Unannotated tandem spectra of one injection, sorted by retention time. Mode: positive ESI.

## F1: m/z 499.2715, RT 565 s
      m/z     I (%)
  80.9122         3
 107.9344         2
 158.9392         5
 184.8674        18
 242.8339         3
 252.8581         3
 283.8073         2
 284.7982         6
 346.7743         2
 441.2116         3
 497.2775         4
 499.2717       100

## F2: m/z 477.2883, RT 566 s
      m/z     I (%)
  90.9393         6
 107.9368         3
 133.0729         3
 147.0905        13
 149.0226         3
 162.8817         7
 184.8674         9
 185.8679         3
 253.0255       100
 254.0293        10
 255.0302         3
 271.0369        12
 272.0420         3
 284.8055         5
 309.0911        42
 310.0946        15
 365.1593        25
 366.1589        10
 383.1749         6
 461.2541         7
 475.3746         4

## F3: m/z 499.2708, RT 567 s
      m/z     I (%)
  90.9405         3
 158.9403         8
 162.8813         6
 184.8674        22
 190.8748         3
 226.9329         4
 252.8529         4
 284.7991         9
 285.7998         4
 346.7804         6
 497.2769         4
 499.2709       100

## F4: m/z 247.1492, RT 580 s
      m/z     I (%)
  65.9966         5
 107.0286         8
 124.0575       100
 148.0612        24
 149.0536         4
 165.0894        12

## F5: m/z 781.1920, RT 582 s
      m/z     I (%)
 107.9389         1
 179.0485         1
 184.8659         1
 200.9281         1
 216.9035         1
 224.0413         1
 226.9325         2
 242.8326         2
 282.9635         1
 283.0354         1
 284.7987         2
 284.9946         2
 285.8077         1
 286.9931         2
 299.0461         1
 301.0461         3
 320.8505         1
 341.0066         1
 342.7626         3
 344.9881         1
 352.7883         1
 355.0645         4
 356.0594         3
 357.0551         3
 373.0858         1
 431.0898         1
 437.1978         3
 451.2507         1
 779.4477         1
 781.1928       100

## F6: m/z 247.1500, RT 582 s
      m/z     I (%)
 107.0279        21
 124.0568       100
 125.0620         9
 135.9392         5
 148.0608        33
 153.9563         5
 165.0885         8
 189.0889         6

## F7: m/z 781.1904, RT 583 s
      m/z     I (%)
  80.9115         2
  90.9435         3
 158.9346         3
 175.0146         3
 184.8666         3
 185.8708         2
 216.9016         4
 226.9305         5
 239.0780         2
 284.8007         9
 300.0498         2
 340.7712         3
 342.7615         4
 344.7599         3
 347.7737         3
 352.7892         5
 358.0674         4
 359.0707         2
 361.0191         3
 361.2617         2
 410.8397         3
 745.0807         2
 779.5192         2
 781.1913       100

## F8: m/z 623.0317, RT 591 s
      m/z     I (%)
 125.9627         5
 284.8016         5
 289.9294         5
 329.9463         4
 331.9427         9
 349.9536         4
 351.9504         7
 353.9426         4
 373.9552         5
 393.9623        20
 395.9597         4
 413.9689        12
 415.9679        13
 455.9826        17
 457.9747         4
 475.9875        23
 477.9846        35
 540.0038        86
 541.0081         8
 558.0165        26
 623.0314       100

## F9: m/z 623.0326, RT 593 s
      m/z     I (%)
 269.9203         6
 289.9278         8
 290.9146         4
 291.9234         4
 329.9453         5
 331.9420        14
 333.9366         4
 349.9500         4
 351.9507         9
 352.9367         5
 353.9446         6
 393.9628        18
 395.9597         5
 413.9709        12
 414.9679         4
 415.9658        13
 455.9804        17
 457.9786         5
 475.9889        25
 477.9841        29
 540.0032        90
 541.0021         7
 558.0153        29
 623.0308       100

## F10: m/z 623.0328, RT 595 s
      m/z     I (%)
 269.9204         4
 287.9346         5
 289.9289         7
 290.9155         4
 311.9341         4
 331.9434        11
 333.9346         4
 351.9487         7
 353.9476         5
 373.9555         5
 393.9615        20
 395.9603         5
 413.9699        10
 415.9648        14
 455.9828        16
 457.9801         4
 475.9905        18
 477.9861        42
 478.9810         4
 540.0038        93
 541.0083        13
 558.0170        34
 623.0300       100

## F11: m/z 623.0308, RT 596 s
      m/z     I (%)
 269.9201         4
 284.8012         4
 289.9318         7
 331.9401         9
 351.9503         7
 353.9427         5
 393.9631        19
 413.9706        17
 415.9634        15
 455.9808        15
 457.9775         6
 475.9915        19
 477.9841        35
 540.0030        82
 541.0074        12
 558.0156        31
 559.0146         4
 623.0319       100

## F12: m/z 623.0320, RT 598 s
      m/z     I (%)
 204.9526         4
 269.9215         5
 289.9286         7
 331.9446        11
 351.9503         6
 393.9611        23
 395.9598         5
 413.9709        12
 415.9668        10
 455.9814        14
 457.9780         5
 475.9890        20
 477.9843        38
 478.9866         5
 540.0037        92
 541.0094         9
 558.0150        29
 559.0145         4
 623.0310       100

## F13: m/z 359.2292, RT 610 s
      m/z     I (%)
 105.0370         6
 109.0329         5
 117.0020         4
 121.0699         5
 184.8717         6
 357.1908        23
 359.2287       100

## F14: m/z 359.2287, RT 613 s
      m/z     I (%)
 123.0529         4
 132.9611         5
 133.0712         4
 184.8676         7
 185.1146         5
 215.1241         6
 357.1923        24
 357.2287         6
 359.2281       100

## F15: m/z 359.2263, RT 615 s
      m/z     I (%)
 105.0377         5
 185.8694         6
 297.1418         4
 357.1924        18
 359.2291       100

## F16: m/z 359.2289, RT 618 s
      m/z     I (%)
  90.9440        12
 184.8687        11
 357.1914        31
 359.2299       100

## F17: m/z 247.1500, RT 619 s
      m/z     I (%)
 107.0294         6
 117.9278         7
 118.9450         5
 124.0570       100
 125.0603         5
 126.0316         5
 135.9423         8
 145.9365        11
 148.0601        26
 189.0900         9
 201.0997         5

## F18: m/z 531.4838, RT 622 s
      m/z     I (%)
  90.9420        10
 158.9386        30
 162.9718         3
 170.0056         3
 181.0642         3
 226.9319        21
 244.8295         4
 284.7988         4
 529.3868         7
 531.4851       100

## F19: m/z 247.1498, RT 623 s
      m/z     I (%)
  80.9130        11
 107.0277         6
 124.0565       100
 125.0606         9
 134.9487         5
 135.9408        10
 148.0610        19
 149.0618         5
 204.9768         5
 212.8582         6

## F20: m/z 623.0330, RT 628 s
      m/z     I (%)
 158.9420         5
 216.9062         6
 226.9324         4
 289.9282         5
 291.9255         4
 329.9444         6
 331.9440        14
 351.9510        12
 353.9414         5
 393.9652        18
 413.9662         8
 415.9648        11
 455.9818        18
 457.9795         6
 475.9879        10
 477.9841        29
 540.0040        94
 541.0007         7
 558.0176        31
 620.7085         4
 621.4219         4
 623.0306       100

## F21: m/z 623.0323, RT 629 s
      m/z     I (%)
 158.9388        11
 204.9538         4
 216.9030         6
 226.9317         6
 331.9394        10
 353.9474         4
 391.9702         4
 393.9643         8
 413.9738         8
 414.9756         3
 415.9639         6
 455.9784        12
 457.9739         4
 475.9872        16
 477.9852        32
 478.9828         9
 540.0031        80
 541.0070         8
 558.0121        28
 559.0123         4
 602.0197         4
 621.3961         4
 623.0314       100

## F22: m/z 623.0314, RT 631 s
      m/z     I (%)
  80.9113         4
 158.9397         7
 226.9314         7
 287.9288         4
 289.9286        10
 291.9205         4
 311.9338         4
 329.9438         5
 331.9438        10
 349.9559         5
 351.9497         6
 353.9485         4
 373.9520         6
 393.9603        15
 413.9749         8
 415.9614         8
 416.9435         6
 455.9813        15
 457.9714         4
 475.9880        16
 477.9852        35
 540.0053        78
 541.0071        12
 558.0182        25
 559.0201         5
 623.0326       100

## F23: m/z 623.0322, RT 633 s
      m/z     I (%)
 216.9039         6
 226.9334        11
 268.9734         4
 284.8031         3
 290.9170         6
 310.9835         4
 311.9372         4
 329.9510         5
 331.9434         8
 351.9450         4
 352.7857         4
 393.9602        14
 411.9755         6
 413.9682        10
 415.9649        13
 455.9823        15
 457.9738         5
 475.9906        16
 477.9832        31
 478.9870         5
 495.9946         4
 540.0043        73
 541.0026         6
 558.0167        16
 620.4042         3
 621.4222         5
 623.0302       100

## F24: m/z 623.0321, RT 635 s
      m/z     I (%)
  90.9426         5
 158.9374         9
 200.9296         5
 216.9037         4
 226.9333        10
 289.9286         6
 329.9479         8
 331.9428        11
 351.9520         4
 391.9655         4
 393.9618        12
 395.9569         4
 413.9695         5
 415.9704         7
 455.9819        15
 475.9908        13
 477.9873        36
 478.9792         7
 540.0037        82
 541.0130        10
 558.0196        23
 623.0325       100

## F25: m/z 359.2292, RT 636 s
      m/z     I (%)
  90.9427         9
 170.0826         4
 226.9368         7
 357.1896        15
 359.2311       100

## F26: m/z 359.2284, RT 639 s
      m/z     I (%)
  90.9424         6
 109.0356         5
 135.0557         4
 158.9362         6
 357.1933        37
 357.2661         5
 359.2299       100

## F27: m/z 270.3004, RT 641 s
      m/z     I (%)
  84.0533         3
 102.0942         6
 186.2007        29
 226.2351        12
 270.2998       100

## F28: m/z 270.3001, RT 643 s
      m/z     I (%)
 132.9587         6
 170.1656         4
 186.1989        43
 187.2022         6
 204.0412         7
 226.2334        28
 227.2343         5
 255.2342         4
 270.3005       100

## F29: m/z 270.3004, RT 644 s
      m/z     I (%)
 102.0956         7
 148.0581         4
 186.1990        30
 189.0910         3
 226.2342        28
 227.2391         6
 268.2430         3
 270.2997       100

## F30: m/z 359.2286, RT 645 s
      m/z     I (%)
  90.9437        11
 144.9550         4
 156.9617         6
 158.9414        12
 301.1700         4
 357.1968        26
 359.2292       100

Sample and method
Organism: Lobophytum sp.
Instrument: maXis
Sample: material: soft coral extract
Title: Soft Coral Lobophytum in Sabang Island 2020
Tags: Soft Coral, Diterpene, Cembranoids
